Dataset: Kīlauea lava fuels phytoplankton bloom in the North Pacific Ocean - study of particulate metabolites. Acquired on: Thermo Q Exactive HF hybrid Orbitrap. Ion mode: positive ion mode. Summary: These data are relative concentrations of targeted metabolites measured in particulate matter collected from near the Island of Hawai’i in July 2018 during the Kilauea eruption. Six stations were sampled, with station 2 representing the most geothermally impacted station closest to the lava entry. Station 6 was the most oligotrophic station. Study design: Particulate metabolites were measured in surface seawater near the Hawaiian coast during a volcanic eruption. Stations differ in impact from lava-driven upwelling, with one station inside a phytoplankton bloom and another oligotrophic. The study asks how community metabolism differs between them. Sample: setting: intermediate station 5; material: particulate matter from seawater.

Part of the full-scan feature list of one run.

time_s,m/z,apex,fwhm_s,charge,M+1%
31,123.041,6.9e6,1,-,-
31,111.021,3.3e6,2,-,-
31,94.046,1.1e6,1,-,-
32,113.964,2.4e7,2,-,-
32,154.990,1.1e7,4,1,4
32,158.961,8.7e6,3,-,-
32,172.956,5.2e6,3,-,-
32,171.993,3.5e6,3,1,4
32,131.974,3.2e6,3,1,2
32,130.967,3.1e6,2,-,-
32,128.951,2.5e6,3,-,-
32,199.988,2.4e6,4,1,5
32,148.977,2.0e6,3,-,-
32,159.969,1.7e6,2,-,-
32,186.956,1.6e6,3,-,-
32,174.953,1.5e6,3,-,-
32,149.940,1.5e6,2,-,-
32,169.977,1.0e6,4,-,-
32,137.988,9.8e5,4,-,-
32,176.972,1.4e6,4,-,-
33,118.086,2.6e6,4,-,-
33,145.035,1.4e6,4,1,4
33,194.118,1.0e6,4,-,-
34,95.050,2.8e6,2,1,7
34,143.040,1.9e6,4,1,4
34,212.074,1.7e6,4,1,9
34,120.024,1.6e6,4,1,2
34,158.003,1.6e6,4,1,4
34,94.006,1.2e6,4,-,-
34,214.090,4.7e7,4,1,11
34,118.065,3.7e6,3,1,7
34,100.076,1.2e6,6,-,-
34,93.022,1.0e6,4,-,-
35,144.982,2.5e6,5,-,-
35,141.006,3.5e6,2,-,-
35,182.033,2.2e6,2,-,-
35,159.017,2.1e6,2,-,-
35,143.004,1.3e6,2,-,-
35,180.574,1.2e6,2,-,-
35,167.013,3.0e7,3,1,4
35,265.016,2.3e7,1,1,22
35,242.000,1.6e7,1,1,20
35,180.073,1.4e7,3,2,12
35,211.004,1.1e7,2,2,36
35,192.062,9.1e6,3,1,6
35,199.496,5.7e6,2,2,31
35,262.050,4.5e6,3,-,-
35,212.002,4.3e6,2,2,25
35,218.992,3.6e6,2,2,28
35,190.490,2.6e6,2,2,27
35,198.479,2.5e6,2,-,-
35,223.989,2.5e6,1,-,-
35,200.494,2.2e6,2,-,-
35,188.062,2.0e6,4,-,-
35,165.051,1.8e6,2,-,-
35,181.072,1.8e6,3,-,-
35,323.091,1.7e6,2,-,-
35,352.453,1.4e6,2,-,-
35,327.962,1.3e6,1,-,-
35,219.991,1.0e6,3,-,-
35,193.063,9.8e5,4,-,-
35,151.035,3.0e8,3,1,1
35,128.019,1.1e8,3,1,3
35,110.009,5.0e7,3,1,2
35,152.036,3.8e7,3,1,7
35,125.986,2.9e7,3,1,3
35,152.038,1.5e7,3,1,17
35,129.020,1.3e7,3,1,8
35,143.997,9.8e6,2,-,-
35,169.046,7.4e6,3,1,12
35,146.030,5.6e6,3,1,13
35,111.010,5.5e6,3,-,-
35,168.565,4.8e6,3,-,-
35,259.464,4.7e6,2,2,52
35,260.463,2.9e6,2,2,46
35,267.453,1.8e6,3,2,46
35,207.485,1.6e6,2,-,-
35,187.988,1.5e6,2,-,-
35,278.961,1.3e6,2,2,43
35,351.454,1.3e6,2,-,-
35,102.971,1.3e6,2,-,-
35,105.004,1.3e6,3,-,-
35,273.462,1.3e6,2,2,49
35,268.452,1.2e6,2,-,-
35,351.954,1.0e6,2,-,-
35,279.977,9.9e5,1,-,-
35,339.946,9.9e5,2,-,-
35,191.489,9.9e5,2,-,-
35,195.977,9.4e5,1,-,-
35,155.514,9.3e5,4,-,-
36,165.068,6.3e6,3,1,9
36,338.929,2.1e6,2,2,56
36,316.943,1.3e6,1,-,-
36,290.980,1.2e6,4,-,-
36,156.014,1.2e6,3,-,-
36,247.956,1.2e6,2,-,-
36,176.524,1.0e6,3,-,-
36,114.498,1.0e6,3,-,-
36,327.278,9.8e5,2,-,-
36,316.277,9.5e5,2,3,77
